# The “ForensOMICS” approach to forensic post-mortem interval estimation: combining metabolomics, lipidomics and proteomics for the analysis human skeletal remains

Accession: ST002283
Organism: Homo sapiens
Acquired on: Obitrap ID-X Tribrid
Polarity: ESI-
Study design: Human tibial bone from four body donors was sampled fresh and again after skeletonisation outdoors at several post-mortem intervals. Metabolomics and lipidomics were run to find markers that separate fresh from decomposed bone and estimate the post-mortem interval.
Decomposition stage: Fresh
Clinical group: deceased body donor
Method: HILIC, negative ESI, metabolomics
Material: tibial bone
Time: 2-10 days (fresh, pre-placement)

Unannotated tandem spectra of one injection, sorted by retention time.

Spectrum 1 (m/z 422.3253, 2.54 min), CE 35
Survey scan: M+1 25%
              m/z RelativeIntensity
===================================
          138.952                97
          225.998               150
          244.009              1000
          358.284               166
          376.106               556

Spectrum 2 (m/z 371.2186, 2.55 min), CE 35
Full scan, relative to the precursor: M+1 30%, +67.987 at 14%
              m/z RelativeIntensity
===================================
           63.005               528
           97.070               289
          130.066               298
          185.780               324
          219.038               287
          256.153               287
          303.231              1000
          371.217               399

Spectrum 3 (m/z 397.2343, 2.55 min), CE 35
              m/z RelativeIntensity
===================================
           74.957                57
          146.923                73
          166.032                59
          168.898                49
          184.043               271
          210.003               105
          225.998               200
          228.014               170
          231.211                67
          238.948                52
          244.009                69
          260.872               400
          285.257                85
          315.061               238
          328.860                75
          329.247               624
          333.072               908
          351.082              1000
          379.320               113
          397.233               427

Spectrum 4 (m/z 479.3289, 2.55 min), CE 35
              m/z RelativeIntensity
===================================
           68.887                33
           78.958               117
           87.008               196
          145.949                35
          192.213                33
          196.037                36
          225.869                74
          240.106                37
          241.129                33
          246.040                34
          281.247               143
          282.251               509
          283.263                83
          332.958                34
          376.944                36
          433.328                76
          435.345                87
          479.329              1000

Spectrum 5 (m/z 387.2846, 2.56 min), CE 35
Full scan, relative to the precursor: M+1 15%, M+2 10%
              m/z RelativeIntensity
===================================
          130.825               202
          139.852               169
          209.122               187
          267.268              1000
          269.283               483
          341.305               375

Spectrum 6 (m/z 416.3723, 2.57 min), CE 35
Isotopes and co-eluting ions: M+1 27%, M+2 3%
              m/z RelativeIntensity
===================================
          123.859               687
          280.235              1000
          281.813               598
          362.156               553
          379.821               610

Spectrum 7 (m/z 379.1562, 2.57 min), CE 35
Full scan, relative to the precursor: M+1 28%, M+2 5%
              m/z RelativeIntensity
===================================
           84.938                75
           99.925               248
          100.933               141
          115.920                51
          116.928               548
          146.960                49
          174.955               117
          242.942                12
          317.156                20
          335.167                41
          343.136                14
          361.146                52
          375.125                12
          379.156              1000

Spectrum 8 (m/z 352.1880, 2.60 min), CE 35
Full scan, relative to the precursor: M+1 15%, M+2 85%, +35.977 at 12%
              m/z RelativeIntensity
===================================
           97.857               997
          132.830               859
          165.913              1000
          176.112               849

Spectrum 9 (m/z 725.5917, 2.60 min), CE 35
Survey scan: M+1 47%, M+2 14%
              m/z RelativeIntensity
===================================
          279.207                24
          279.234              1000
          293.214                20

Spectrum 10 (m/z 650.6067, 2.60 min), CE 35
              m/z RelativeIntensity
===================================
          115.942               102
          127.882                90
          144.958                94
          146.888                99
          279.232              1000
          354.368               102
          384.798               103
          502.138               116
          604.442               290
          630.174                97

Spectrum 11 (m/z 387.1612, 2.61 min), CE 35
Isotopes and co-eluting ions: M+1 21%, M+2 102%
              m/z RelativeIntensity
===================================
           64.889               939
           85.083               856
           89.024              1000
           94.946               926
          221.121               993

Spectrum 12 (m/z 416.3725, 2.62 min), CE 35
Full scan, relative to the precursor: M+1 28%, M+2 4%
              m/z RelativeIntensity
===================================
           84.008               352
          117.016                95
          158.853               107
          220.945               101
          242.779               120
          259.153               109
          312.264               115
          370.295              1000

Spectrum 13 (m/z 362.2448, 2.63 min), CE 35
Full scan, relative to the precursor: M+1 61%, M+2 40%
              m/z RelativeIntensity
===================================
           61.980               292
           61.988              1000
           83.000               259
          133.860               296
          164.154               331

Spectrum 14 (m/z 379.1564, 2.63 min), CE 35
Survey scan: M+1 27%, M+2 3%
              m/z RelativeIntensity
===================================
           84.938                54
           99.925               206
          100.933               123
          115.920                62
          116.928               509
          146.960                61
          174.955               186
          242.942                22
          317.156                30
          333.261                16
          335.167                43
          343.136                11
          361.146                28
          375.126                18
          379.156              1000

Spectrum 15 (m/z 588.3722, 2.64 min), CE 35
              m/z RelativeIntensity
===================================
          126.906               507
          251.998               783
          279.231               609
          293.222               559
          420.479               462
          436.280               547
          452.266               531
          485.723               519
          496.572               523
          544.272              1000
          552.464               557

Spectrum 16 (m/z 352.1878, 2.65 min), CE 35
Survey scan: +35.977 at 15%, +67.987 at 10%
              m/z RelativeIntensity
===================================
          145.105               149
          185.891               141
          235.960               149
          306.250              1000
          310.693               166

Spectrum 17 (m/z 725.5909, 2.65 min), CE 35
              m/z RelativeIntensity
===================================
          105.905               118
          112.919               107
          113.939                89
          190.134                98
          265.941               100
          279.234              1000
          389.170                93
          506.069               107
          524.026               124
          545.619                92
          677.487               106
          685.298               103
          689.497               122

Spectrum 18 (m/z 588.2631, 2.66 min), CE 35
              m/z RelativeIntensity
===================================
           82.114               535
           89.060               586
          162.026               565
          184.083               590
          244.032               615
          260.054               693
          462.298               678
          588.264              1000

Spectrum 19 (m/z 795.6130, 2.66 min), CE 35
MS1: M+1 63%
              m/z RelativeIntensity
===================================
           92.901                59
           96.950                61
          100.064                55
          110.070                75
          158.923                89
          395.990               139
          419.351              1000
          462.295               156
          541.288               110
          553.587               128
          573.650               103

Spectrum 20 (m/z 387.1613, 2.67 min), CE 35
              m/z RelativeIntensity
===================================
           71.315               108
           74.302               114
           75.117                98
           78.115                96
           83.347               108
           90.730                97
          106.124                97
          113.489               101
          173.406              1000
          263.924               121
          351.565               121

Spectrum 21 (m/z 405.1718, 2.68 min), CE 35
              m/z RelativeIntensity
===================================
           64.007                64
           84.938                72
           99.925               324
          100.933               113
          115.920               117
          116.928               408
          313.255               119
          331.266               922
          379.760                97
          405.172              1000

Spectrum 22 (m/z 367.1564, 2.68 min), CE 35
              m/z RelativeIntensity
===================================
           69.908                39
           83.934                40
           84.938                55
           87.111                44
           99.925               125
          116.928               368
          132.974                47
          146.106                52
          154.013                45
          323.096                68
          367.156              1000

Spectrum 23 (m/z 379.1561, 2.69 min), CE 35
              m/z RelativeIntensity
===================================
           99.922                44
           99.925               157
          100.933                51
          115.921                50
          116.928               190
          118.965                45
          128.980                43
          134.006                44
          146.960               335
          174.955              1000
          242.942               129
          337.063                54
          379.157               412

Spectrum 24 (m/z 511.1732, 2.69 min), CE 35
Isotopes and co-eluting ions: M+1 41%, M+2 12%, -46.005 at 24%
              m/z RelativeIntensity
===================================
          102.956               218
          108.889                77
          118.060                70
          158.974                83
          203.911                71
          225.999               126
          228.014               107
          238.931                96
          260.881                82
          315.061               320
          333.072              1000
          333.093               148
          459.405                80
          465.168               709

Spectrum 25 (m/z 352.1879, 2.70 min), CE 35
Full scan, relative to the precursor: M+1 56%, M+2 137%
              m/z RelativeIntensity
===================================
           74.943               254
           81.047               194
          106.878               198
          115.082               255
          151.959               212
          183.882               199
          239.195               191
          243.172               215
          306.250              1000

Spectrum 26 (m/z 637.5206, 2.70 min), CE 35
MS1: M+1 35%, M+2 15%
              m/z RelativeIntensity
===================================
           81.871                36
           91.088                36
          101.097                34
          112.985                72
          173.841                40
          173.933                40
          305.247              1000
          341.797                48
          445.869                39
          471.269                48

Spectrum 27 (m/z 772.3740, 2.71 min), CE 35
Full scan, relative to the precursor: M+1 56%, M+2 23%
              m/z RelativeIntensity
===================================
          100.933               555
          115.920               419
          123.916               214
          148.013               239
          158.974               969
          264.790               317
          462.283               813
          594.379              1000
          646.494               365
          646.559               379
          726.478               896

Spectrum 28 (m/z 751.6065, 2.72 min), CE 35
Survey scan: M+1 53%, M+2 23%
              m/z RelativeIntensity
===================================
           94.128                53
          106.052               130
          139.023                82
          153.999                96
          221.087               100
          221.877               115
          305.247              1000
          415.120                99
          451.735               121
          495.036               130
          560.265               122
          594.804               108
          651.715               117
          738.915               113

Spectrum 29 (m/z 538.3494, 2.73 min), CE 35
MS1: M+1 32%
              m/z RelativeIntensity
===================================
          125.934               128
          129.975               218
          203.835               115
          216.270               125
          225.149               121
          251.787               119
          388.882               131
          453.652               117
          467.543               132
          478.328              1000

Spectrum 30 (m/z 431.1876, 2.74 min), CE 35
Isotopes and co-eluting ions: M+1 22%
              m/z RelativeIntensity
===================================
           76.966                72
           78.924                64
           99.925               417
          100.933                91
          108.046                66
          116.928               358
          143.925                85
          201.126                68
          209.238                74
          215.088                71
          218.252                63
          227.008                82
          242.973                65
          413.176               128
          427.154                94
          431.188              1000

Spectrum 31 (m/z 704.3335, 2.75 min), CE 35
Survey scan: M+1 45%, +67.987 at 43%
              m/z RelativeIntensity
===================================
          106.092               208
          111.088               177
          112.986              1000
          180.917               164
          213.116               172
          391.870               216
          441.499               180
          652.872               187

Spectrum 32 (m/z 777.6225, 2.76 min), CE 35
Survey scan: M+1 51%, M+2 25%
              m/z RelativeIntensity
===================================
          122.913                23
          152.903                24
          160.808                29
          187.889                31
          187.997                29
          272.113                29
          314.036                35
          331.262              1000
          393.024                30
          410.200                32
          547.493                35
          554.779                30
          634.751                30
          661.057                35

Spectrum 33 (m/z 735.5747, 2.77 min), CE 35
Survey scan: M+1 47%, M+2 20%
              m/z RelativeIntensity
===================================
           89.978                29
           97.064                30
          121.933                45
          135.932                39
          153.070                44
          171.018                61
          229.841                51
          262.285                61
          323.811                55
          331.262              1000
          429.904                65
          457.258                62
          577.245                62
          689.492                86

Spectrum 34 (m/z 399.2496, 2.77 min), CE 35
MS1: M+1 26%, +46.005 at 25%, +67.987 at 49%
              m/z RelativeIntensity
===================================
           84.919                72
          182.030                74
          331.263              1000
          348.847                72
          353.079                81
          377.276                86
          399.250               270

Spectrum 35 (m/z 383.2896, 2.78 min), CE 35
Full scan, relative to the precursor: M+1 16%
              m/z RelativeIntensity
===================================
           76.048               288
          126.011               293
          303.245               313
          337.285              1000

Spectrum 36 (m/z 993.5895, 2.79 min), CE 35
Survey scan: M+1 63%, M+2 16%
              m/z RelativeIntensity
===================================
           99.034                30
          100.892                33
          102.990                26
          106.136                30
          109.967                28
          146.060                51
          155.927                43
          192.924                44
          221.153                90
          277.179                99
          358.792                51
          395.241              1000
          449.252               114
          482.790                61
          536.841                57
          591.155                48
          613.759                51
          649.122                57
          733.532                53
          754.584                57
          898.385                54

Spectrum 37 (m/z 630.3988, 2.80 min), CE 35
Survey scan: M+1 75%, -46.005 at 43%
              m/z RelativeIntensity
===================================
           91.995                65
          131.067                70
          154.194                75
          299.788                77
          331.263              1000
          417.818                83
          429.798                83
          481.208                84
          494.312               156
          584.294                92
          584.363               146

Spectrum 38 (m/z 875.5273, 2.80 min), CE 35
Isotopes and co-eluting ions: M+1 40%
              m/z RelativeIntensity
===================================
          110.031                57
          118.062                57
          126.111                55
          135.012                47
          138.890                54
          160.815                59
          191.147                69
          256.093                69
          263.223                65
          277.179                76
          355.173                86
          371.717                67
          429.929                77
          526.455                87
          544.225                72
          587.837                86
          611.303                68
          615.351               164
          639.448                75
          738.147                93
          743.948                80
          875.526              1000

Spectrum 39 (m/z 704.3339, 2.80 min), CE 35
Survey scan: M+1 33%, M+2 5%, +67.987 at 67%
              m/z RelativeIntensity
===================================
           85.047                28
           89.016                32
          107.013                34
          112.986              1000
          139.960                35
          180.973               114
          184.876                33
          206.075                36
          245.238                30
          255.233                38
          283.265                46
          331.346                30
          508.342                57

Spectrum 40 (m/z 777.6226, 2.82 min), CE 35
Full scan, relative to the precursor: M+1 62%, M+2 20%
              m/z RelativeIntensity
===================================
          106.079                22
          140.161                24
          147.918                23
          279.116                26
          331.262              1000
          379.690                30
          463.855                31
          661.180                28

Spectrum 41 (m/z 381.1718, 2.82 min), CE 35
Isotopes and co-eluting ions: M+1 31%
              m/z RelativeIntensity
===================================
           84.938                38
           99.925               120
          100.933                61
          115.920                37
          116.928               393
          181.884                11
          233.773                11
          278.867                 9
          319.171                14
          337.183                37
          353.321                10
          369.171                22
          381.172              1000

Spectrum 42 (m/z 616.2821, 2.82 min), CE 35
              m/z RelativeIntensity
===================================
          196.037                30
          281.247                39
          282.251                48
          283.263               282
          375.237               169
          462.285               116
          480.297              1000
          548.296               102
          552.334                29
          554.314                78
          570.345               711

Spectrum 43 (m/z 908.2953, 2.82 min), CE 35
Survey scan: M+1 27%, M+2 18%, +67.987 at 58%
              m/z RelativeIntensity
===================================
           99.987               170
          101.020               137
          106.095               258
          106.098               167
          112.985              1000
          153.972               211
          180.971               332
          181.976               205
          189.964               217
          248.959               998
          254.171               255

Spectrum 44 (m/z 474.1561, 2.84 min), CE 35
              m/z RelativeIntensity
===================================
          220.867               165
          241.216                39
          432.201                37
          474.156              1000

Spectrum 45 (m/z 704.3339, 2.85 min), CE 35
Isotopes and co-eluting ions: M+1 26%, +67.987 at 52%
              m/z RelativeIntensity
===================================
           96.129                35
          112.986              1000
          118.879                37
          180.973               169
          194.801                47
          200.192                31
          368.119                40
          394.246                49
          430.343                35
          508.340                60
          628.804                43
          658.493               128

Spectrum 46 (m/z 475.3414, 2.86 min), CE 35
              m/z RelativeIntensity
===================================
           97.044               130
          105.977               154
          152.172               153
          160.035               153
          161.038               147
          165.055               524
          186.928               253
          208.266               149
          214.033               166
          220.866               189
          221.866              1000
          257.885               150
          271.124               164
          457.144               284
          475.340               663

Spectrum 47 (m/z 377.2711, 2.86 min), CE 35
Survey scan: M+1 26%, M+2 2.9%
              m/z RelativeIntensity
===================================
           66.064               258
           71.047               334
          106.140               313
          158.942               273
          331.265              1000

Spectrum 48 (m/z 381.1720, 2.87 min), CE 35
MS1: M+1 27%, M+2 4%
              m/z RelativeIntensity
===================================
           84.938                42
           99.925               138
          100.933                84
          115.920                51
          116.928               428
          251.237                 9
          319.172                20
          337.182                36
          351.162                14
          363.162                10
          369.172                21
          381.172              1000

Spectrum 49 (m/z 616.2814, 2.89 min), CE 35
              m/z RelativeIntensity
===================================
          174.955                26
          196.037                40
          281.247               101
          282.251               104
          283.263               527
          375.237               105
          412.207                31
          462.285                72
          480.298              1000
          548.295               149
          552.336                36
          554.314                55
          570.345               481

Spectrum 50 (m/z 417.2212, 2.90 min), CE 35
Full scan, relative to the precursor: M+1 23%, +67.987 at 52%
              m/z RelativeIntensity
===================================
           76.878                67
           77.109                66
           88.009                77
          101.071                70
          112.985               330
          128.121                72
          140.818                65
          150.060                60
          150.922                65
          167.929                80
          183.185                71
          195.181                77
          205.762                73
          226.026                77
          281.247              1000
          288.927                68
          343.958                71
          349.234               809

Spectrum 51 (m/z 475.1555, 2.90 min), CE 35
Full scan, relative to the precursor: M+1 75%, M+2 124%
              m/z RelativeIntensity
===================================
          106.147                24
          186.928                32
          220.868                37
          221.866               126
          253.879                26
          254.915                47
          269.873                28
          314.360                27
          352.315                26
          457.146                40
          475.156              1000

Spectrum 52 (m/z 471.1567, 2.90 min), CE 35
              m/z RelativeIntensity
===================================
          119.158                36
          120.134                36
          131.116                43
          139.006                95
          208.941                37
          217.868               185
          279.249                40
          407.343                39
          407.909                34
          425.356                53
          429.084                40
          429.118                38
          453.145                41
          471.157              1000

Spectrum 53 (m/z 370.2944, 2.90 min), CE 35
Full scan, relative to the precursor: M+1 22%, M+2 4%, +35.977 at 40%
              m/z RelativeIntensity
===================================
          172.805               346
          186.084               344
          311.847               354
          331.755               359
          370.295              1000

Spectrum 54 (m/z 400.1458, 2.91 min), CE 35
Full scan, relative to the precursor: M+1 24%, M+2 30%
              m/z RelativeIntensity
===================================
           63.947                34
           93.019                30
           99.925               171
          116.928                59
          118.899               187
          119.907                44
          131.106                33
          135.902               118
          192.092                33
          196.055                32
          203.128                32
          208.195                35
          287.233                41
          364.169               234
          400.146              1000

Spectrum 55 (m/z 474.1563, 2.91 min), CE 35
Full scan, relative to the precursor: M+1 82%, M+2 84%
              m/z RelativeIntensity
===================================
          141.993                31
          155.027                26
          220.867               148
          241.216                47
          313.056                31
          378.216                27
          441.913                35
          456.148                50
          474.156              1000

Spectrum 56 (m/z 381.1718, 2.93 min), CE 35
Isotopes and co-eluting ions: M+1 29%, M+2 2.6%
              m/z RelativeIntensity
===================================
           84.938                51
           99.925               156
          100.933                89
          115.920                59
          116.928               464
          251.236                10
          319.172                15
          337.182                31
          351.161                12
          363.162                12
          369.172                20
          381.172              1000

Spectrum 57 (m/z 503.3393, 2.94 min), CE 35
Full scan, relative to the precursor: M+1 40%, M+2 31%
              m/z RelativeIntensity
===================================
           79.957               116
          106.120                45
          221.084              1000
          234.067                45
          236.933                41
          477.138                48

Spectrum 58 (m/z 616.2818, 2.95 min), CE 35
              m/z RelativeIntensity
===================================
          281.247                55
          282.250                48
          283.263                98
          307.263                25
          375.237               175
          412.209                23
          462.284               149
          480.296              1000
          548.296                25
          552.334                34
          554.313                57
          570.345               641

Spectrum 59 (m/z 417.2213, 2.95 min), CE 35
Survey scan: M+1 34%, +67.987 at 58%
              m/z RelativeIntensity
===================================
           72.015               324
           80.028               315
          112.985               334
          130.078               293
          140.180               285
          203.906               282
          281.247              1000
          349.234               992

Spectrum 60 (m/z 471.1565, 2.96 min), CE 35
              m/z RelativeIntensity
===================================
           96.984                89
          139.006               612
          217.869               195
          471.157              1000

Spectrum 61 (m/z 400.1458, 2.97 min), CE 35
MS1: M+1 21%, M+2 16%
              m/z RelativeIntensity
===================================
           99.925               131
          118.899               118
          224.800                68
          290.162                65
          298.914                75
          320.312                71
          364.169               195
          400.146              1000

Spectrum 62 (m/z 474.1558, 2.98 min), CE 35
              m/z RelativeIntensity
===================================
          118.124                99
          141.103               142
          152.867               104
          156.044               128
          184.877               104
          327.310               107
          428.336               211
          474.157              1000

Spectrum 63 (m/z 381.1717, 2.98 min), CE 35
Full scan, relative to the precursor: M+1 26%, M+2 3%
              m/z RelativeIntensity
===================================
           84.938                34
           99.925               129
          100.933                96
          115.920                46
          116.928               424
          127.956                10
          176.899                 9
          337.182                33
          351.162                13
          369.172                18
          381.172              1000
